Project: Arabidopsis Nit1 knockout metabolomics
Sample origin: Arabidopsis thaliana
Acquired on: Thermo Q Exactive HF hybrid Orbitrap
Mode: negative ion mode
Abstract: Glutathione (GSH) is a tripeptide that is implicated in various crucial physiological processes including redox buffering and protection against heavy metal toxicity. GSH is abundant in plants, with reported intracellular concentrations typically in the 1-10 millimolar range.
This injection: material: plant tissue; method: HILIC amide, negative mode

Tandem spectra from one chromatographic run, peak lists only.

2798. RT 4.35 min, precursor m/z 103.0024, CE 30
mass = [59.0125,103.0027];
h = [100,5];

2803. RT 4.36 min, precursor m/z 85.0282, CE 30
mass = [55.0176,57.0333,76.0206,85.0283];
h = [100,55,9,49];

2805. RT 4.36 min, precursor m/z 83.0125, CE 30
mass = [55.0176,71.0126,75.9588,83.0126];
h = [83,5,2,100];

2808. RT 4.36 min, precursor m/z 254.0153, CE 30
mass = [61.9870];
h = [100];

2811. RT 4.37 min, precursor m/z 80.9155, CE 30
mass = [80.9155];
h = [100];

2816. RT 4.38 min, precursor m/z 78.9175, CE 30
mass = [78.9175];
h = [100];

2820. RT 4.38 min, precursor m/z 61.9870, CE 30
mass = [61.9870];
h = [100];

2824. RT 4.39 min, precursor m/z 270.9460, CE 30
mass = [78.9176,270.9464];
h = [100,3];

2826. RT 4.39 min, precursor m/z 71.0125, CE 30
mass = [53.0019,68.9969,71.0125];
h = [12,3,100];

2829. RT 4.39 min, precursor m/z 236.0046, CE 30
mass = [61.9870,142.9976];
h = [100,10];

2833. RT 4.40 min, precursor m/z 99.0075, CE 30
mass = [53.0019,71.0125,99.0075];
h = [4,100,11];

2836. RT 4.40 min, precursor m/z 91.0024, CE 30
mass = [71.3476];
h = [100];

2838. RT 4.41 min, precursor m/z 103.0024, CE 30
mass = [59.0125,103.0023];
h = [100,7];

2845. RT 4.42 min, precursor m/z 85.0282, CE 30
mass = [55.0176,57.0333,66.0116,85.0282];
h = [100,54,7,36];

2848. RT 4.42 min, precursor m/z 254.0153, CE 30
mass = [61.9870];
h = [100];

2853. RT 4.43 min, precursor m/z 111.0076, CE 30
mass = [55.0176,83.0126,111.0076];
h = [30,100,19];

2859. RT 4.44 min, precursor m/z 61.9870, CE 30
mass = [61.9870];
h = [100];

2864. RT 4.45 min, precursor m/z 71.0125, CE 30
mass = [53.0019,68.9969,71.0125];
h = [11,4,100];

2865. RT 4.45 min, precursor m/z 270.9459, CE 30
mass = [78.9176,270.9474];
h = [100,3];

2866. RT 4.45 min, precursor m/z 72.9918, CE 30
mass = [58.7877,63.1133,67.1498,72.9918];
h = [3,3,3,100];

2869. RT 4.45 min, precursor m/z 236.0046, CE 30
mass = [61.9870,142.9976];
h = [100,10];

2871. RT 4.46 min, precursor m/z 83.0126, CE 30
mass = [55.0176,71.0127,83.0126];
h = [83,5,100];

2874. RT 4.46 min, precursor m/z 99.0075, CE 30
mass = [53.0020,71.0125,99.0075];
h = [4,100,9];

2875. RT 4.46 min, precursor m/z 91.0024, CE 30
mass = [58.1649];
h = [100];

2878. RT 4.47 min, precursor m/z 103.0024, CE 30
mass = [59.0125,103.0027];
h = [100,5];

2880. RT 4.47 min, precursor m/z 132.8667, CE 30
mass = [72.9916,75.0075,80.0797,115.0025,132.8668];
h = [4,5,1,1,100];

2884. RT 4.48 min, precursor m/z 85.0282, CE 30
mass = [55.0176,55.8699,57.0332,69.3770,85.0280];
h = [100,8,48,8,38];

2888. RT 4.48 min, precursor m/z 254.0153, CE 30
mass = [61.9870];
h = [100];

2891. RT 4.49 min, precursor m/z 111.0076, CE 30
mass = [55.0176,83.0126,111.0077];
h = [30,100,20];

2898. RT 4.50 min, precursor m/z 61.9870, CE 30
mass = [61.9870];
h = [100];

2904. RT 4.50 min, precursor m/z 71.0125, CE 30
mass = [53.0019,68.9969,71.0125];
h = [10,3,100];

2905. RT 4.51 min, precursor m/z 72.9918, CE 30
mass = [72.9918,73.0281];
h = [100,6];

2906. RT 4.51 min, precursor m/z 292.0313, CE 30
mass = [72.9918,100.0028,175.0238,207.0286];
h = [100,61,2,3];

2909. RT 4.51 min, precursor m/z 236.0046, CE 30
mass = [61.9870,142.9976];
h = [100,10];

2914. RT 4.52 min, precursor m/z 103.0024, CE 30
mass = [59.0125,103.0025];
h = [100,7];

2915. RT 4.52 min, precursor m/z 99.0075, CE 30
mass = [71.0125,99.0079];
h = [100,8];

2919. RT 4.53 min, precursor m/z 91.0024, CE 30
mass = [57.4911,69.5383,87.8335];
h = [77,93,100];

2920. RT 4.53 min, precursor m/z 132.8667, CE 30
mass = [72.9919,75.0075,115.0024,132.8668];
h = [6,5,2,100];

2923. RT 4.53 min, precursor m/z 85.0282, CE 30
mass = [53.2092,55.0176,57.0332,85.0285];
h = [17,100,41,52];

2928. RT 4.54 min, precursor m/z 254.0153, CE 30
mass = [61.9870];
h = [100];

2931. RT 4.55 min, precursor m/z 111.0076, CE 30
mass = [55.0176,83.0126,111.0076];
h = [27,100,20];

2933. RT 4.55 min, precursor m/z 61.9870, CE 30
mass = [61.9870];
h = [100];

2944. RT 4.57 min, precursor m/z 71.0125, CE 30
mass = [53.0019,56.9238,68.9968,71.0125];
h = [11,1,4,100];

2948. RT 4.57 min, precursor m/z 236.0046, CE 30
mass = [61.9870,142.9976];
h = [100,10];

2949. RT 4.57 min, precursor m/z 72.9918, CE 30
mass = [55.3390,72.9918];
h = [4,100];

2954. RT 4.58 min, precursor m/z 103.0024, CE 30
mass = [59.0125,103.0023];
h = [100,6];

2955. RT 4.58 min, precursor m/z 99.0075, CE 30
mass = [53.0019,71.0125,99.0074];
h = [5,100,9];

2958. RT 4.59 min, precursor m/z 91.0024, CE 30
mass = [58.2013,58.4150,60.3575,71.1061];
h = [94,98,87,100];

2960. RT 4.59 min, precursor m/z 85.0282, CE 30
mass = [50.1414,55.0176,57.0333,58.0997];
h = [18,100,43,18];

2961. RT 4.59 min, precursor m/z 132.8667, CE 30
mass = [71.0125,72.9918,75.0074,115.0027,132.8668];
h = [1,4,4,1,100];

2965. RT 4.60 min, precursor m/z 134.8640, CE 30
mass = [134.8643,134.8934,135.0496];
h = [100,11,2];

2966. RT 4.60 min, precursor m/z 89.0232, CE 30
mass = [59.0125,60.9918,89.0230];
h = [37,9,100];

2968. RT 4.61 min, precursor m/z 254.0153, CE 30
mass = [61.9870];
h = [100];

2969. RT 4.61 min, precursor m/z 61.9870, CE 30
mass = [61.9870];
h = [100];

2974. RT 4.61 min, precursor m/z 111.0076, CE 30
mass = [55.0176,83.0126,111.0075];
h = [25,100,19];

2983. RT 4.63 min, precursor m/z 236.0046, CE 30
mass = [61.9870,142.9977];
h = [100,11];

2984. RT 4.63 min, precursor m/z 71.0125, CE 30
mass = [53.0019,62.0266,68.9970,71.0125];
h = [10,1,2,100];

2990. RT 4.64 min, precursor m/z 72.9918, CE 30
mass = [72.9918,73.0281];
h = [100,5];

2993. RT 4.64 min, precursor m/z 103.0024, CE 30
mass = [59.0125,103.0027];
h = [100,6];

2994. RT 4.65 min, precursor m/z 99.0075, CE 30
mass = [53.0020,71.0125,99.0075];
h = [4,100,12];

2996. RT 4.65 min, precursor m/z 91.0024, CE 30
mass = [52.0323,58.1113,62.3998,63.6215,68.2314,88.0809];
h = [64,83,80,75,85,100];

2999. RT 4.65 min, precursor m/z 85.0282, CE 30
mass = [55.0176,57.0333,60.4647,66.8061,85.0285];
h = [100,55,14,13,29];

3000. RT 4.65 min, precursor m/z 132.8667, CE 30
mass = [71.0125,72.9918,75.0073,115.0026,132.8668];
h = [1,3,3,2,100];
